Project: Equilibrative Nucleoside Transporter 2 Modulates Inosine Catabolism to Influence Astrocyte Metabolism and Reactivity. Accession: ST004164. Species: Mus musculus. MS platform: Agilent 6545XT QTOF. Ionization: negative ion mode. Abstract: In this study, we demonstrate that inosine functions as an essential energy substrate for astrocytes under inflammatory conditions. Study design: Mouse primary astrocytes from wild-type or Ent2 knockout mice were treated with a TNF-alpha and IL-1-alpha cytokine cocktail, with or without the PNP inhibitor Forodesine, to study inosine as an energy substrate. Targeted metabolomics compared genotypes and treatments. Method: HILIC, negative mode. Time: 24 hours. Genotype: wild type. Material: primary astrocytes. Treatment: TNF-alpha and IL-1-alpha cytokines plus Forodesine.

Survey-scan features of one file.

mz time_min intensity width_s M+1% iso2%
179.0 8.84 5.3e2 300 - -
197.0 8.86 2.0e3 12 - -
136.9 8.86 2.3e3 241 - -
79.0 8.87 1.0e3 10 - -
62.0 8.88 4.2e2 10 - -
683.3 8.91 1.2e3 15 - -
174.0 8.94 9.0e2 231 - -
85.0 8.94 3.7e2 13 - -
173.0 8.96 1.0e4 243 - -
154.9 9.00 8.0e3 241 - -
156.9 9.01 6.2e2 190 - -
79.0 9.09 9.8e2 4 - -
197.0 9.12 1.9e3 44 - -
119.0 9.13 2.8e3 364 - -
62.0 9.14 4.0e2 14 - -
416.1 9.25 3.6e2 18 - -
79.0 9.26 1.0e3 3 - -
155.9 9.26 7.9e2 238 - -
79.0 9.28 9.5e2 9 - -
120.0 9.31 3.6e2 9 - -
111.0 9.39 4.3e2 46 - -
97.0 9.44 4.0e2 59 - -
79.0 9.48 9.2e2 4 - -
79.0 9.51 1.0e3 8 - -
257.0 9.59 7.3e2 178 - -
79.0 9.65 9.5e2 5 - -
467.0 9.67 3.6e2 3 - -
463.1 9.70 4.0e2 11 - -
233.9 9.74 4.8e2 225 - -
120.0 9.76 3.6e2 6 - -
85.0 9.77 3.7e2 21 - -
79.0 9.79 1.0e3 5 - -
111.0 9.79 3.7e2 7 - -
79.0 9.84 1.1e3 3 - -
234.9 9.85 3.6e2 9 - -
265.1 9.86 9.4e2 235 - -
79.0 9.88 7.6e2 2 - -
467.0 9.94 3.6e2 14 - -
120.0 9.95 3.8e2 12 - -
489.7 10.00 3.8e2 5 - -
463.1 10.00 4.3e2 18 - -
111.0 10.00 3.8e2 17 - -
79.0 10.02 8.7e2 6 - -
467.1 10.05 3.7e2 5 - -
281.5 10.06 3.6e2 4 - -
79.0 10.09 9.4e2 3 - -
478.1 10.14 3.9e2 12 - -
79.0 10.16 9.1e2 11 - -
463.0 10.22 4.0e2 11 - -
120.0 10.28 4.0e2 10 - -
467.1 10.30 3.6e2 9 - -
79.0 10.33 7.3e2 5 - -
208.0 10.34 3.8e2 13 - -
467.0 10.38 4.0e2 11 - -
463.1 10.40 4.6e2 12 - -
120.0 10.44 5.2e2 2 - -
120.0 10.49 4.0e2 5 - -
463.1 10.49 4.0e2 7 - -
489.4 10.52 4.7e2 66 - -
197.0 10.53 1.8e3 60 - -
77.0 10.60 1.0e4 326 7 -
79.0 10.65 7.7e2 11 - -
232.9 10.70 2.4e3 238 - -
617.1 10.72 3.8e2 38 - -
463.0 10.73 5.1e2 9 - -
79.0 10.74 8.0e2 6 - -
467.0 10.75 3.7e2 22 - -
544.8 10.76 3.7e2 8 - -
489.7 10.79 3.6e2 25 - -
233.0 10.80 4.0e2 68 - -
462.7 10.80 3.7e2 3 - -
234.9 10.80 4.0e2 49 - -
197.0 10.81 1.6e3 20 - -
372.1 10.83 3.7e2 15 - -
79.0 10.85 7.5e2 6 - -
467.0 10.86 4.0e2 15 - -
95.0 10.87 2.2e3 340 - -
208.0 10.89 3.6e2 22 - -
463.0 10.93 4.5e2 8 - -
62.0 10.99 3.7e2 6 - -
79.0 11.00 8.3e2 14 - -
463.0 11.00 4.8e2 3 - -
456.0 11.00 3.7e2 35 - -
237.6 11.02 4.5e2 14 - -
467.2 11.04 4.2e2 11 - -
116.9 11.06 4.1e2 4 - -
197.0 11.07 1.7e3 8 - -
120.0 11.09 4.2e2 10 - -
79.0 11.10 7.6e2 11 - -
463.0 11.13 4.6e2 3 - -
544.8 11.14 4.0e2 14 - -
167.0 11.17 4.6e2 198 - -
120.0 11.24 6.0e2 4 - -
456.1 11.24 4.6e2 17 - -
197.0 11.24 1.5e3 15 - -
120.0 11.25 6.1e2 2 - -
463.1 11.26 5.4e2 9 - -
312.0 11.27 4.2e2 5 - -
194.9 11.28 8.3e2 226 - -
234.9 11.28 3.6e2 27 - -
